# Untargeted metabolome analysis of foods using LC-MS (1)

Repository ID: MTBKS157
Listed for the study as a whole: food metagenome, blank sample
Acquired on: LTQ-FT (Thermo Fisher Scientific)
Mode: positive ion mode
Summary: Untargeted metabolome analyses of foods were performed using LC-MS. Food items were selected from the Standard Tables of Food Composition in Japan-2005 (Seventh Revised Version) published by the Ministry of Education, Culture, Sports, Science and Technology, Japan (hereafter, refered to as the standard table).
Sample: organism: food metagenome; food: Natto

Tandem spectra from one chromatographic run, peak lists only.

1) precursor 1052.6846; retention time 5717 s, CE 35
368.1281|8.8
440.5253|11.7
441.5395|16.4
497.5823|15.4
554.3807|12.3
594.8322|16.0
598.4475|26.9
599.5569|10.2
667.4926|15.2
672.5529|12.4
685.5412|10.9
686.7958|28.9
692.3791|18.6
698.5922|11.9
699.5291|9.1
733.6018|8.6
776.2997|12.1
811.4115|23.9
812.5386|9.2
816.0354|9.1
839.8203|8.9
865.7310|16.4
922.3488|24.8
923.2059|26.9
954.8459|11.4
1035.5332|36.1
1036.2936|24.8
1036.9027|100.0

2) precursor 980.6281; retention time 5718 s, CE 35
413.3572|12.9
481.1342|5.8
526.3501|7.2
527.5079|9.7
540.3696|8.8
568.2341|18.5
621.4175|7.8
639.2304|19.9
640.4556|13.3
657.4441|100.0
658.4288|56.6
671.5520|16.4
672.4856|10.4
685.5505|18.8
686.5918|10.8
736.1936|6.9
737.4911|5.9
753.5554|8.8
754.2223|6.4
821.4589|19.5
822.3140|29.0
849.3353|27.7
850.4288|26.1
867.7012|28.4
868.4089|14.1
945.4758|12.7
962.4923|43.7
963.7124|60.3

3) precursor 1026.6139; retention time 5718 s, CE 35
395.6707|6.8
442.1051|6.2
568.2377|12.5
569.3152|7.0
572.3765|14.0
586.0601|7.7
586.9852|6.3
649.7534|5.9
667.7132|10.0
668.5195|7.2
685.4517|12.2
686.4247|19.2
703.4200|100.0
704.4645|99.1
765.3790|8.1
780.9858|7.3
798.3844|10.9
850.6317|5.8
867.4719|7.7
868.4803|12.0
877.0902|6.3
878.3666|10.4
895.4768|15.3
896.4934|38.1
913.7581|6.9
914.5909|9.5
1008.5292|29.7
1009.5659|79.2

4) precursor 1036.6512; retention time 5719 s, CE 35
441.2793|8.3
442.3298|11.1
554.3627|9.1
555.4314|7.5
578.4365|30.0
579.2690|34.4
580.2544|8.8
596.4570|7.6
597.3273|8.7
668.7205|7.2
677.3515|32.3
678.3309|60.2
679.3565|27.7
685.3706|52.8
686.4282|100.0
687.5679|25.9
695.1728|10.8
792.6243|14.3
793.4343|12.7
878.3236|13.4
905.4626|10.0
906.3849|35.2
907.4792|17.3
923.6163|7.5
924.5403|8.7
925.3866|9.3
1019.5255|36.4
1020.5369|34.7

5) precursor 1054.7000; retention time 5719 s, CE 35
352.3942|15.3
439.3679|16.8
441.7637|30.0
483.5917|18.0
553.1337|23.9
571.5470|21.3
577.3275|15.4
598.6365|36.2
599.2998|69.5
600.3250|22.7
657.1893|22.9
665.9724|27.5
667.4089|22.5
685.4938|27.1
686.4979|53.9
687.3298|31.1
694.6454|19.8
695.4567|21.0
698.4553|24.2
727.0721|16.0
779.3754|15.1
790.7628|19.4
809.9629|19.6
816.3359|17.6
826.1564|31.2
922.4651|69.2
1035.5590|100.0
1036.5125|72.6

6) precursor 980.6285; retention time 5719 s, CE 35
395.1765|6.9
413.3012|9.0
526.2474|8.7
527.1293|7.5
554.3922|8.4
568.4785|8.7
620.8199|11.3
622.3320|11.1
639.3890|15.8
640.5420|10.9
657.4500|100.0
658.4680|75.4
671.5197|12.3
672.5240|13.9
685.3498|25.5
686.4181|28.8
736.5541|16.5
753.4288|14.4
821.4819|12.0
822.3811|21.1
831.5635|7.1
849.4534|17.8
850.5348|32.1
867.3971|14.3
868.5658|35.3
945.5400|8.1
962.4795|36.3
963.6372|75.1

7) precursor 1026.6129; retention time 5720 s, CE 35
395.2970|4.3
442.2295|5.2
455.7459|6.7
460.2541|6.5
526.8131|6.5
555.1881|4.6
568.3176|10.6
573.3273|6.0
586.5199|6.7
587.2732|8.3
638.3652|5.2
667.4323|9.7
681.2614|5.4
685.3379|5.3
703.4777|50.2
704.5098|100.0
765.2489|4.7
797.2677|6.5
801.3967|5.4
868.2345|14.3
878.5762|7.4
895.8604|19.1
896.5350|24.2
982.6714|8.8
991.6544|9.0
1009.0732|22.4
1009.7136|79.8

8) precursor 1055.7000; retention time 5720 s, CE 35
353.2314|22.3
442.3882|28.8
527.2589|33.0
537.8436|20.8
579.5526|28.3
600.6586|40.4
601.2590|48.4
629.0720|26.7
665.0503|31.5
666.1600|52.4
685.3296|80.7
686.4835|41.2
696.2112|76.9
696.9594|30.0
729.2046|20.0
772.5683|26.3
780.6790|66.5
817.9382|58.4
821.1464|32.6
842.8296|58.5
851.5488|49.2
907.6919|28.9
924.4402|28.9
942.1088|22.3
965.2806|56.9
1037.2139|75.1
1037.8363|100.0
1038.6521|35.5

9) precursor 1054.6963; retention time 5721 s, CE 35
323.0681|38.4
328.1763|14.2
330.3019|41.8
394.4202|55.6
410.3390|20.6
481.0928|14.8
553.1945|25.0
556.6727|18.0
600.5646|45.8
638.8860|20.2
651.2701|12.7
673.8201|16.0
686.7457|22.5
687.5402|100.0
704.5481|45.4
728.5111|14.2
744.4511|18.3
754.3824|32.0
816.3586|51.0
890.4177|20.4
891.7130|40.7
908.8229|26.9
923.7645|39.1
924.4973|31.0
925.6803|72.1
941.1183|79.5
1036.6560|21.7
1038.7294|30.8

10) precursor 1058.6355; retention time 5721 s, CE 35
391.4573|6.2
463.3124|15.4
594.4661|13.1
618.5178|4.3
671.6061|7.0
707.5078|42.0
716.3809|5.0
742.5862|15.4
814.5002|100.0
815.4379|4.4
832.6572|8.7
836.6290|6.1
915.6821|4.5
944.9221|5.4
945.6420|37.8
959.7352|5.0
960.6978|8.5
986.7637|17.5
1030.7097|15.6
1040.7517|8.0

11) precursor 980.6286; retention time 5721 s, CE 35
455.2704|5.9
526.0878|11.3
540.2639|5.5
568.3004|9.2
621.3030|5.8
639.4897|20.7
640.4520|9.4
657.4213|100.0
658.5311|35.0
671.4183|14.8
672.5017|9.5
685.4345|29.1
686.5101|15.1
736.3369|7.7
737.3959|9.7
752.4386|5.6
753.4116|5.8
821.3647|19.7
822.4393|12.8
849.4341|20.6
850.5347|19.6
867.1536|14.8
867.7924|8.0
868.4153|14.3
944.4772|6.0
952.6565|5.7
962.5557|61.4
963.5934|57.8

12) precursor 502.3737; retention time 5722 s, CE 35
485.2484|100.0

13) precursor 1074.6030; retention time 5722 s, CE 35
479.2546|5.9
594.5382|4.7
610.4312|5.2
687.3531|4.8
707.5706|9.9
723.5641|32.5
758.6240|8.2
830.5437|100.0
834.5360|6.0
848.6320|6.1
852.6256|6.5
961.6499|28.5
976.6833|4.2
1002.7269|25.0
1046.7887|20.6
1055.8489|8.2
1056.7706|6.2

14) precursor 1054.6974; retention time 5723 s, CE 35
323.3212|23.9
450.4772|44.6
500.7021|28.0
530.2935|13.2
554.5157|20.0
555.1910|15.0
556.2854|29.7
579.6036|14.0
595.6643|16.3
599.2780|62.1
655.4500|23.5
667.4777|16.4
674.4453|43.3
685.3810|100.0
686.9023|35.5
688.6996|18.8
777.3649|33.8
790.4911|14.5
804.5566|16.8
810.4927|30.0
826.5389|13.4
865.6219|12.9
876.8616|20.2
957.5537|20.7
1000.9363|37.7
1009.6351|21.4
1036.6902|57.7
1037.6761|76.6

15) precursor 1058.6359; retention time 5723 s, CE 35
463.4695|14.6
594.4430|10.2
671.5010|4.4
707.5458|57.7
742.5714|17.3
814.5323|100.0
815.5222|4.6
832.5978|10.2
915.7119|5.2
945.6427|45.8
960.7684|5.1
986.7473|26.1
1030.6699|16.0
1040.9703|7.7

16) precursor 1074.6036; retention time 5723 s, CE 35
463.4279|4.1
479.3442|6.6
707.6172|8.7
723.5867|38.1
758.6019|15.6
830.4774|100.0
848.5470|4.1
960.8777|6.0
961.6471|33.6
976.6227|5.0
1002.6525|24.7
1046.6927|15.3
1056.5916|11.7

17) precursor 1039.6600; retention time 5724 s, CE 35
441.5194|12.8
466.0305|12.1
510.1955|8.0
551.4351|11.0
555.8420|9.8
572.2516|16.3
578.4159|28.0
579.3768|44.3
580.3182|48.1
596.6758|18.3
598.3466|25.8
669.5577|11.7
677.6451|28.3
678.5265|55.3
679.4863|67.6
680.5533|23.8
685.4091|40.9
686.5067|99.0
687.4437|97.0
688.4382|55.2
793.0242|13.7
795.3042|14.2
907.3890|30.7
908.4430|23.7
926.0034|21.7
1019.7317|12.6
1020.5745|71.4
1021.6658|100.0

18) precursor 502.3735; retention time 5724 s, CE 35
485.2360|100.0

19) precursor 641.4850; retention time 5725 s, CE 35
412.2614|6.5
426.2502|31.5
440.2631|100.0
454.2349|23.9
623.4120|4.1

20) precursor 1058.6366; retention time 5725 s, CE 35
391.2658|5.6
463.3904|17.1
481.3913|4.4
594.5083|9.8
618.6206|4.3
671.5026|5.9
707.5856|45.7
716.5765|4.1
742.6021|19.7
814.5049|100.0
815.5398|4.2
832.5582|7.2
836.6624|8.8
915.8463|6.1
945.6425|64.2
970.8521|4.3
986.7146|28.4
1030.7520|18.0
1040.5184|12.3

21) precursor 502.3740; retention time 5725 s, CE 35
485.2423|100.0

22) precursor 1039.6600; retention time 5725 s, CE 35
467.1317|17.6
578.2617|19.5
579.2446|29.7
580.4136|19.7
581.2668|17.9
596.5680|10.0
598.2935|15.3
599.1961|19.9
669.4309|14.5
677.2872|11.5
678.3685|42.7
679.2753|71.5
680.3320|41.7
685.6646|35.3
686.4719|64.2
687.4359|93.5
688.5475|49.1
811.4254|11.2
812.9741|15.8
880.4778|15.4
906.2976|16.0
907.3224|29.9
908.2771|39.3
925.5056|16.4
926.3867|21.5
1003.6815|10.7
1020.7384|38.5
1021.6594|100.0

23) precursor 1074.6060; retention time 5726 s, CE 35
463.3422|4.1
479.3587|7.2
707.5490|11.0
723.4078|31.4
732.4938|5.9
758.5969|14.1
830.4812|100.0
834.5250|4.2
960.8708|4.9
961.6957|28.3
986.6606|4.3
1002.6672|23.9
1046.7594|21.6
1056.7198|10.0

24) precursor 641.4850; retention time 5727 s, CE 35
412.0783|9.2
426.3221|37.4
440.2784|100.0
454.2316|18.0
457.4589|11.6
623.2090|17.4
624.4202|5.3

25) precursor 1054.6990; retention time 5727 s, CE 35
360.3965|7.0
457.0981|5.1
475.0652|6.5
588.2794|9.2
598.4329|4.9
604.4558|8.6
616.4123|10.4
619.4642|6.6
681.2607|5.0
687.5337|6.6
705.4812|5.8
719.4775|52.1
729.5181|10.8
812.2742|8.8
828.5942|7.7
891.7563|13.1
897.3070|13.3
898.1935|5.6
907.4521|11.9
925.6705|11.7
941.7162|5.7
943.6760|16.8
974.6842|10.9
992.4321|39.2
1010.7153|6.1
1020.6230|5.5
1028.4636|12.5
1038.5945|100.0

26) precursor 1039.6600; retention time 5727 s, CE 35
396.1550|10.6
442.2889|9.4
443.3632|12.3
466.2568|23.2
552.7292|22.2
579.2845|38.5
580.3474|43.7
581.3276|16.8
598.6472|9.7
652.3361|15.4
678.2114|18.7
679.2562|55.1
680.3906|54.8
685.4492|33.7
686.4701|75.2
687.4936|100.0
688.4128|64.7
696.3774|12.8
697.5700|16.2
698.5228|9.7
794.7518|14.5
811.4091|13.3
847.5228|9.6
880.5443|24.3
907.6616|30.6
908.3453|38.9
1019.3833|14.3
1021.5048|84.4

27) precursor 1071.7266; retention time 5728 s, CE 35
372.1492|10.8
407.9777|12.4
494.1073|12.6
505.3818|10.0
566.5720|9.5
619.7231|9.7
631.2628|10.5
656.3929|13.2
701.4376|7.0
702.2670|10.5
703.7705|6.3
719.4307|69.7
720.2621|35.9
728.5962|7.8
763.6823|11.6
775.4819|13.3
828.7552|8.1
839.4633|8.9
906.5061|8.3
913.6337|12.0
940.9888|6.8
958.5443|18.6
959.4250|7.2
1007.5526|71.6
1009.3159|15.5
1027.3042|10.0
1035.5211|27.1
1053.6243|100.0

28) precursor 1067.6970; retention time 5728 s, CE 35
499.3469|18.7
612.3800|24.8
658.7078|27.4
685.3318|22.3
686.4885|14.8
705.3231|54.3
743.2538|49.8
744.6275|100.0
750.4755|34.7
755.3480|29.8
782.7581|18.7
803.7505|20.3
804.5482|29.7
805.2723|19.6
823.3362|52.4
833.3806|23.9
841.7144|14.7
893.8168|25.9
918.6238|17.1
935.6025|22.5
967.4456|36.1
968.4479|50.2
994.6670|16.8
995.7047|49.1
1003.7368|22.5
1005.9413|30.3
1039.6094|30.9
1049.6307|60.7

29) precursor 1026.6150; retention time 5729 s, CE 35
455.1587|6.3
568.2621|7.7
572.3024|7.1
649.3552|5.8
685.4391|10.1
703.4270|100.0
798.4875|8.0
867.4821|7.7
877.4985|8.0
895.4119|20.3
913.4447|13.6
1007.8577|4.7
1008.6458|44.7

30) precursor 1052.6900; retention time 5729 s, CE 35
368.3170|10.9
463.1599|34.1
483.3317|15.2
528.3833|19.3
552.2590|24.0
554.3616|23.5
576.3246|12.8
598.4117|100.0
630.4731|10.8
677.5155|10.6
683.5475|20.2
685.4303|56.0
693.6025|22.7
729.2427|13.7
736.5801|23.6
806.8845|10.6
807.9407|13.8
808.5848|25.7
810.4969|29.7
814.5110|12.8
824.6321|19.4
834.7251|11.3
876.2938|24.6
919.5361|20.9
923.4329|21.3
939.5107|27.3
1016.7823|11.4
1034.7001|91.0
